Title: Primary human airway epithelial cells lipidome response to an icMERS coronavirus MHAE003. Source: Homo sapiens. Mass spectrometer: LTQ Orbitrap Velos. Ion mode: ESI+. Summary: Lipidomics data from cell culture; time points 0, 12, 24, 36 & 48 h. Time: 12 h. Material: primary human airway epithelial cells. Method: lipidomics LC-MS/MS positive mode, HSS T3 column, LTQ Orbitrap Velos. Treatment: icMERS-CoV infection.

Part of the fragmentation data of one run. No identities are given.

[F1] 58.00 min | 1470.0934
**abundant (>40%)** 184.0728
**less abundant (10-40%)** 185.0768, 186.0770
**low abundance (<10%)** 124.9995, 1233.5060, 603.5099, 1309.6359, 1243.9376, 428.3646, 1190.5194, 573.9297, 829.2427

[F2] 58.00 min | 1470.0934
**abundant (>40%)** 603.7495, 744.7280, 726.7549
**less abundant (10-40%)** 721.8376, 722.8149, 748.8629, 747.9119, 967.1406
**low abundance (<10%)** 749.9181, 723.8710, 746.8578, 720.8842, 629.8400, 363.4313, 932.0321, 736.9272, 585.7010, 752.8897, 745.3536, 770.8889, 760.8810, 1329.3911, 1410.6497, 577.7816, 762.8329, 735.9642, 708.7709, 724.9715, 794.7362, 762.0156, 750.9150, 604.8279, 931.0531, 939.0836, 993.0984, 1411.9768

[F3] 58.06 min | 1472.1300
**abundant (>40%)** 604.7047, 745.7882, 603.7737, 746.8407, 605.7449, 727.8817, 744.8394
**less abundant (10-40%)** 728.8276, 726.6838, 969.1316, 968.0421, 749.8738, 966.9656
**low abundance (<10%)** 629.7693, 363.3762, 587.7863, 753.7859, 655.6634, 769.8691, 1331.5795, 631.9850, 586.9033, 1312.3726, 725.4922, 720.8622, 794.7731, 770.9174, 743.8455, 718.7259, 568.6011, 723.1093, 795.9397, 1384.8281, 748.9055, 631.2080, 1454.7109

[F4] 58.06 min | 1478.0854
**abundant (>40%)** 752.7410, 726.7441
**less abundant (10-40%)** 975.0897, 744.8082, 364.4012, 390.3861, 734.7587, 746.9564, 363.4216, 611.7065, 718.7593, 758.8403
**low abundance (<10%)** 732.8242, 760.7401, 733.8562, 745.8796, 726.1288, 720.9000, 748.8444, 585.7920, 389.4588, 512.4797, 708.6617, 949.1578, 719.7878, 486.5554, 1337.5891, 772.0121, 942.0925, 759.7890, 388.4727, 773.8823, 930.0846, 770.8644, 1336.6782, 727.8671

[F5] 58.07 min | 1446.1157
**abundant (>40%)** 629.7313, 770.8393
**less abundant (10-40%)** 676.7842, 769.9944
**low abundance (<10%)** 578.7101, 364.4340, 720.7878, 628.8763, 603.7552, 993.2010, 719.8021, 744.8337, 577.7437, 728.8835, 718.8628, 1441.9490, 992.3816, 726.9048, 727.9165, 942.1182, 535.8254, 723.8696, 768.7377, 1349.7401, 725.9080, 1413.8369, 627.7233, 365.2864

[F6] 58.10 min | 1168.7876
**abundant (>40%)** 1151.2194, 682.8262, 1007.0345
**less abundant (10-40%)** 989.5292, 1133.1821, 786.9218, 1152.0642, 664.9146, 884.8049, 856.5476, 835.0477, 681.9391, 887.2836, 607.6332, 923.5051, 420.3164, 1082.9412, 567.3146, 224.0325, 1137.2322, 338.7339, 658.3707, 504.1290, 734.9456, 371.9260, 1155.8557, 317.3199, 761.0361, 764.6904
**low abundance (<10%)** 845.3021, 912.9780, 462.7789, 467.4202, 766.9314, 785.7426, 663.8527

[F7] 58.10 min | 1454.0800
**abundant (>40%)** 727.8030, 726.7845, 728.8269
**less abundant (10-40%)** 951.1619, 950.1235, 720.8789, 586.8099
**low abundance (<10%)** 587.6594, 734.9774, 585.8177, 733.7312, 709.7874, 487.5287, 708.9508, 949.2869, 721.8458, 1447.4563, 749.0338, 748.0142, 1313.4301, 931.4889, 1149.4690, 710.8348, 948.4777, 1439.6611, 706.9850, 705.8721, 418.0861, 1213.4939, 752.8591

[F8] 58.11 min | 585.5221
**abundant (>40%)** 530.6266, 568.7915
**less abundant (10-40%)** 567.8412, 494.7286, 529.6636
**low abundance (<10%)** 427.6825, 512.7986, 550.8573, 441.6834, 428.7394, 539.9221, 531.7209, 470.7938, 455.7831, 569.6347, 395.7044, 525.8246, 511.9344, 497.7987, 381.7272, 484.7941, 382.6573, 540.8287, 526.8762, 426.8018, 510.8126, 496.8505, 523.7119, 493.7958, 398.0278, 483.7133, 566.9409

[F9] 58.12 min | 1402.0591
**abundant (>40%)** 726.7778, 364.3458
**less abundant (10-40%)** 676.7358, 899.0134, 949.1527, 535.7097, 585.8494
**low abundance (<10%)** 363.4072, 725.9276, 727.7488, 676.1008, 674.9593, 658.7733, 1174.3660, 313.3589, 747.0189, 1346.2565, 948.0415

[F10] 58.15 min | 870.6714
**abundant (>40%)** 184.0727
**less abundant (10-40%)** 309.2778, 307.2621
**low abundance (<10%)** 104.1068, 685.6072, 246.0873, 124.9994, 95.0853, 308.0635, 123.1167

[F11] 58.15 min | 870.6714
**abundant (>40%)** 685.8065
**less abundant (10-40%)** 812.8666, 309.3162, 307.3172
**low abundance (<10%)** 615.7427, 184.0484, 852.9399, 684.9471, 683.8617, 807.8566, 811.9111, 505.4243, 614.8452, 308.1780, 853.9938, 676.7070, 852.0909, 686.7720, 464.5046, 506.5824, 504.4783, 613.8088, 603.7925, 597.7842, 810.9303, 494.5588, 602.6596, 729.9049, 749.6943, 351.3968, 757.7856

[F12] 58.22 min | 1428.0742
**abundant (>40%)** 726.7175, 702.7566, 364.4042
**less abundant (10-40%)** 925.0342, 561.7050, 585.8056, 949.0806
**low abundance (<10%)** 975.1593, 390.4301, 708.8643, 752.9062, 727.3727, 684.8340, 676.7629, 486.4756, 586.9647, 727.9839, 925.8993, 813.3729

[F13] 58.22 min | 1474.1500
**abundant (>40%)** 630.9014, 771.8584, 629.7695, 772.9016, 748.7902, 631.8870
**less abundant (10-40%)** 703.9022, 747.7948, 770.7959, 746.3280, 747.0446, 995.0853, 605.7768, 702.7385, 604.8109, 606.7924, 1020.1509, 704.8190, 607.7925, 1021.1051, 970.0995
**low abundance (<10%)** 504.5588, 1439.2758, 727.9064, 969.0803, 727.0107, 600.8216, 710.7211, 728.7125, 603.8262, 729.9663, 531.4481, 1138.2914, 1072.9973, 705.7666, 1171.5839

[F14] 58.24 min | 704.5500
**abundant (>40%)** 340.2921, 341.2946, 339.2887, 184.0729
**less abundant (10-40%)** 314.2762, 313.2730, 315.2791, 365.2635
**low abundance (<10%)** 267.2870, 266.2834, 364.2599, 366.2655, 95.0853, 97.1010, 109.1009, 391.2791, 135.1165, 121.1009, 390.2765, 268.2900, 392.2842, 292.2996, 266.2560, 123.1167, 293.3025, 96.0889, 110.1043, 185.0769, 686.5435, 285.2982, 265.2521, 284.2947, 150.1353, 149.1324, 309.2950, 124.9998

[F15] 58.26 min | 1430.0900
**abundant (>40%)** 727.7448, 726.8061, 703.8082, 728.7849
**less abundant (10-40%)** 704.8490, 702.8169, 927.1475, 951.0548, 926.1025, 562.8085, 586.8138, 950.1906
**low abundance (<10%)** 752.8906, 708.8998, 709.8121, 363.4287, 391.4173, 561.7140, 1411.4808, 1289.5001, 586.0690, 587.8652, 753.8781, 925.2100, 486.4366, 977.1854, 1304.3373, 701.8641, 698.8615, 555.9413, 1286.7736, 685.9562, 1228.5883, 615.8915, 953.2632, 563.7172

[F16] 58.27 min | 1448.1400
**abundant (>40%)** 746.8530, 604.7281, 745.7745, 603.7040, 605.7413, 744.7125
**less abundant (10-40%)** 703.7964, 702.8281, 969.0909, 504.5326, 364.3558, 629.8146, 704.7433, 968.2178
**low abundance (<10%)** 772.9778, 967.5096, 770.7247, 995.1418, 631.9247, 630.8341, 390.4415, 606.6268, 771.8948, 722.9288, 678.7349, 343.6614, 392.3015, 840.0405, 593.9545, 686.9636, 915.8683, 812.8284, 561.5668, 1170.8104, 1414.9838, 870.8350

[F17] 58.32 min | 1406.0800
**abundant (>40%)** 703.7965, 702.7923, 704.7971
**less abundant (10-40%)** 364.3968, 927.1008, 365.4509, 926.2435, 562.8794, 563.8723, 925.1414
**low abundance (<10%)** 366.3242, 561.7914, 952.1389, 684.7842, 462.5361, 686.9018, 953.0847, 463.5338, 701.5504, 685.8677, 1363.3580, 538.9367, 861.6906, 838.9961, 603.5846, 1370.4552, 1289.2142, 721.9335, 806.3063, 1401.4305, 1167.0970, 1265.4095, 527.3591, 439.4432, 460.8699, 1045.2034

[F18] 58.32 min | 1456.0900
**abundant (>40%)** 753.7713, 754.8568, 752.7532, 703.8116, 390.3687
**less abundant (10-40%)** 702.8503, 364.4329, 391.4694, 952.3492, 704.8920, 977.1389, 612.8335, 976.0889, 561.7634
**low abundance (<10%)** 953.2145, 613.8707, 975.2356, 563.7096, 562.8124, 365.4229, 611.8345, 951.2930, 735.8622, 1315.5339, 737.0276, 734.8939, 728.9047, 1219.2993, 1124.6638, 702.0264, 944.9131, 700.8775, 711.9841, 558.9344, 926.2562, 721.9142

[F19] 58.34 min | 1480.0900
**abundant (>40%)** 746.9562, 753.8385, 734.8308, 747.8625, 778.9302, 752.9792
**less abundant (10-40%)** 720.9677, 760.8792, 727.8666, 754.9220, 728.8118, 726.8947, 732.8542, 733.8774, 702.9068, 1421.5226, 977.1709, 917.9438, 748.9160
**low abundance (<10%)** 1001.0708, 976.2633, 612.8399, 363.4484, 752.1558, 637.8541, 975.0991, 951.1978, 585.8276, 721.8997, 930.9143, 735.7653, 388.4748, 775.0309, 761.9171, 1004.2412, 746.2714

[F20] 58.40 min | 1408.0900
**abundant (>40%)** 704.9012, 705.8674, 703.8970
**less abundant (10-40%)** 365.6878, 928.1912, 929.2281, 706.8782, 702.8933, 927.1287, 1408.0887, 561.7228, 563.8683, 562.7854
**low abundance (<10%)** 564.7335, 926.1222, 565.8245, 1190.8213, 952.2594, 688.0815, 772.2418, 1405.5227, 838.8110, 1397.2177, 1363.5017, 1128.8256, 688.8983, 1294.9753, 1143.0486, 279.2603, 676.1644, 1251.8065, 1180.8580, 1390.6592, 1216.4152, 1379.3448, 840.0096

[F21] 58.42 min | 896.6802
**abundant (>40%)** 702.7870
**less abundant (10-40%)** 838.8776
**low abundance (<10%)** 879.0374, 561.8091, 711.9823, 587.8094, 859.9763, 771.8546, 558.7368, 837.0594, 562.8096

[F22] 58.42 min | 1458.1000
**abundant (>40%)** 754.8415, 755.8979, 753.9286
**less abundant (10-40%)** 615.7612, 391.4754, 703.9647, 704.8639, 756.8560, 390.4617, 976.6840, 365.4370, 978.1029, 952.2849, 954.3414, 613.9135, 340.7328, 612.8378, 1002.8202
**low abundance (<10%)** 563.0403, 614.6979, 752.8289, 979.1033, 706.0095, 726.9867, 364.3785, 1004.2450, 564.9543, 592.1259, 1398.7291, 729.7966, 955.3018, 1228.0824, 702.9468, 1100.1074, 363.4502, 1440.5011

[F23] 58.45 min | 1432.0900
**abundant (>40%)** 729.8483, 703.7961, 730.9234
**less abundant (10-40%)** 728.8873, 702.8370, 704.8263, 952.0853, 953.1249, 587.8195, 391.4588, 562.8456, 561.7473, 588.8176
**low abundance (<10%)** 684.8545, 589.7775, 1407.8865, 1080.0815, 951.1931, 1291.4181, 306.1707, 711.8221, 544.9645, 1415.3534, 1094.3463, 462.6560, 727.6554, 753.6848, 392.2021, 954.0931, 1105.5045, 838.7731, 950.3499, 586.9465, 710.8713, 926.8159, 1385.3610

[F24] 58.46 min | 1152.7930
**abundant (>40%)** 666.9613, 1135.1560, 991.2792, 1090.2284, 854.5695
**less abundant (10-40%)** 968.9574, 498.6000, 578.7944, 1094.2679, 829.0006, 1135.7810, 439.4843, 894.7498, 1048.5724, 899.4073, 499.4887, 557.0519, 1121.3667, 610.0515, 272.7968, 792.8282, 360.7011, 606.0306, 1037.3322, 727.0481, 1097.8280, 903.3170, 969.7195, 1058.6879, 353.3848, 642.9231, 911.8232
**low abundance (<10%)** 918.7986, 564.3929, 950.9153, 698.5064

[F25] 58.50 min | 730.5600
**abundant (>40%)** 340.2917, 339.2882, 341.2943
**less abundant (10-40%)** 184.0727, 391.2789
**low abundance (<10%)** 390.2758, 392.2815, 293.3015, 292.3017, 97.1008, 265.2513, 95.0850, 135.1173, 294.3061, 589.5418, 109.1008

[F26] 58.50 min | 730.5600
**abundant (>40%)** 391.4551, 390.4601
**less abundant (10-40%)** 711.8109, 392.4667, 712.8291
**low abundance (<10%)** 588.7519, 561.7627, 589.9191

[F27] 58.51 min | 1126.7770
**abundant (>40%)** 965.0675, 640.7493, 1109.1367
**less abundant (10-40%)** 1078.8230, 623.5389, 498.0395, 491.3823, 1016.3284, 542.4171, 649.7450, 1099.9639, 778.0244, 823.6240, 1077.4740, 571.0325, 540.5697, 523.5261, 654.0503, 947.0448
**low abundance (<10%)** 888.9462, 1042.3574, 1096.0082, 216.1599, 770.1407, 865.4338, 346.2776, 902.6562, 383.7351, 881.9852, 811.2401, 890.1213, 1119.4757, 1093.6150, 776.3829, 920.4774, 278.2979

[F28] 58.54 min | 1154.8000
**abundant (>40%)** 1137.4559, 992.9130, 988.9790, 1022.4061, 769.0343, 605.0129, 668.9360, 713.5769, 667.8848, 1139.1313, 813.9216, 648.1802, 1121.0992, 490.1353, 274.8483, 776.0316
**less abundant (10-40%)** 302.8299, 415.8343, 783.9766, 897.1636, 757.1266, 957.1790, 502.0132, 344.6589, 926.2561, 944.4750, 1039.1350, 428.7842, 909.2875, 291.2489, 711.4651, 592.6990, 804.1996, 1077.2408, 647.2681, 773.4746

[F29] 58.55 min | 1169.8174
**abundant (>40%)** 800.7820, 1043.1921, 455.6835, 1153.7902, 1035.3134, 912.1703, 1132.6545
**less abundant (10-40%)** 1135.3954, 1123.3766, 701.7704, 311.7959, 619.5098, 906.8523, 789.2979, 740.7997, 511.4584, 554.9973, 770.8035, 790.9954, 778.0741, 915.6992, 1146.3933, 903.4761, 319.2116, 368.9360, 660.3660, 1072.4573, 788.3604, 904.8994, 1119.2241, 435.7993, 548.6391, 1064.2073, 397.4524, 568.6193, 687.9344

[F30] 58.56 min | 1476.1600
**abundant (>40%)** 630.8139, 631.8711, 773.9052, 772.8721
**less abundant (10-40%)** 771.9634, 632.8776, 1352.9490, 774.9049, 770.9102, 629.7673, 704.7828, 1298.5061, 706.6826, 633.8398, 565.0912, 589.8398
**low abundance (<10%)** 997.0221, 705.7139, 1326.0669, 563.7850, 748.8857, 1028.4213, 1435.2390, 1304.2485, 703.7474, 724.9821, 1432.2269, 759.0365, 747.8652, 732.7462, 1249.9760, 913.8590, 995.2249, 745.5067, 1288.6621, 1400.3260

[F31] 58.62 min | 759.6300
**abundant (>40%)** 184.1138
**less abundant (10-40%)** 741.8995, 184.7741, 618.7618

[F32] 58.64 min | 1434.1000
**abundant (>40%)** 730.8439, 705.8994, 731.8637, 704.8190, 729.8500, 728.7823, 703.7869, 390.4098, 391.4523, 732.9344, 702.9044
**less abundant (10-40%)** 563.8480, 954.1478, 564.8312, 392.6584, 955.0580, 591.7202, 588.5938, 1370.5691, 589.9327, 565.7579, 590.8654, 952.6785, 364.3670, 706.9993
**low abundance (<10%)** 690.7989, 744.8265, 561.7446, 342.3622, 521.8685, 710.8876, 702.0155, 831.9694, 393.7260, 718.0742, 1096.3644

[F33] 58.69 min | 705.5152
**abundant (>40%)** 565.7899, 564.7863
**less abundant (10-40%)** 366.4483, 563.7874, 184.2268
**low abundance (<10%)** 687.8442, 688.8492, 661.6497, 647.8730, 566.6707, 648.8942, 185.1815, 395.4399, 393.0289, 687.2195, 689.9486, 646.7369, 651.0042

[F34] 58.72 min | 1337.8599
**abundant (>40%)** 772.8429
**less abundant (10-40%)** 566.6776, 1323.7213, 1258.0358, 1283.0695, 1320.5730, 1159.5134, 823.4463, 1315.3007, 1217.8333, 1015.2239, 1198.1509, 1335.2395, 1244.3174, 1083.7432, 1106.5969, 963.2048, 1138.6716, 1252.4247, 1318.7538, 1123.3126, 1288.4161, 1053.8195, 1280.4636, 384.2056, 849.3264, 1224.7860
**low abundance (<10%)** 1020.5946, 771.8772, 850.0367, 1189.5226, 937.1460, 694.6997, 1135.0929, 1325.5837, 1249.8534

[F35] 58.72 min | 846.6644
**abundant (>40%)** 184.0727, 104.1066
**low abundance (<10%)** 283.2646, 661.5977, 794.6254, 596.4916, 218.8556, 272.9214, 739.2267, 453.3211, 343.1778, 350.9064, 246.7987

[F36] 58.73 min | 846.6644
**abundant (>40%)** 661.8207, 788.8971
**less abundant (10-40%)** 828.8002, 660.9673
**low abundance (<10%)** 184.1465, 787.9120, 659.8759, 705.9340, 786.6664, 662.9604, 491.7040, 283.3087, 605.7258, 508.5203, 457.5606, 761.8534, 728.7806, 685.0302, 563.8657, 830.0161, 789.5872, 821.9768, 551.4484, 704.6617, 525.6073, 687.7346, 561.4963, 528.8706, 556.7638, 812.0878, 731.8300

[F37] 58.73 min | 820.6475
**abundant (>40%)** 283.2624, 184.0728, 255.2309, 311.2936
**low abundance (<10%)** 104.1069, 820.6418, 679.5630, 185.0763, 246.0892, 124.9994, 186.0776, 802.6282, 543.0931, 121.1235, 475.4524, 222.2348, 481.1422, 521.9938, 669.5165

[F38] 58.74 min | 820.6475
**abundant (>40%)** 679.8672, 802.9596
**less abundant (10-40%)** 635.8420, 763.0450, 184.1874
**low abundance (<10%)** 803.9048, 634.0739, 761.8286, 634.8418, 312.1838, 778.0137, 722.9688, 677.6915, 744.9286, 580.6554, 637.7579, 676.8696, 482.4896, 340.9045, 759.9296, 313.0970, 760.8494, 658.9415, 804.9318, 185.1782, 785.9492, 582.9860, 352.4166, 675.8802, 262.2680, 615.4845, 256.1310, 565.8180, 766.1071, 648.7637, 678.7394

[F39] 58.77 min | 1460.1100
**abundant (>40%)** 730.9418, 731.9182, 729.8850, 391.4016
**less abundant (10-40%)** 732.9706, 728.9207, 591.8163, 981.1676, 390.4622, 980.2340, 977.9733, 590.0130, 392.7007, 712.6937, 758.9025, 590.8121, 617.8408
**low abundance (<10%)** 979.1963, 1310.0914, 588.9190, 727.9303, 733.6844, 294.3234, 989.3894, 760.4626, 1358.4445, 1076.4886, 953.3511, 702.8516, 1200.2131, 1236.7678, 419.2559, 1387.4026, 1176.2460, 464.7047, 463.4322

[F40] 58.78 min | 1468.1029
**abundant (>40%)** 740.8091, 728.8575
**less abundant (10-40%)** 364.4133, 390.4516, 989.2030, 951.1832, 722.8812, 747.9352, 377.4518, 747.0005, 720.9301, 599.8654
**low abundance (<10%)** 587.7795, 721.9738, 734.8895, 728.2115, 739.9526, 761.9697, 1407.4321, 1356.3829, 391.4831, 748.9259, 742.1548, 965.0375, 1406.4586, 365.7999, 905.0193, 1408.5853, 1327.4094, 1457.0945, 846.9774, 930.1954, 766.8031, 729.5815, 1152.7366, 706.8930
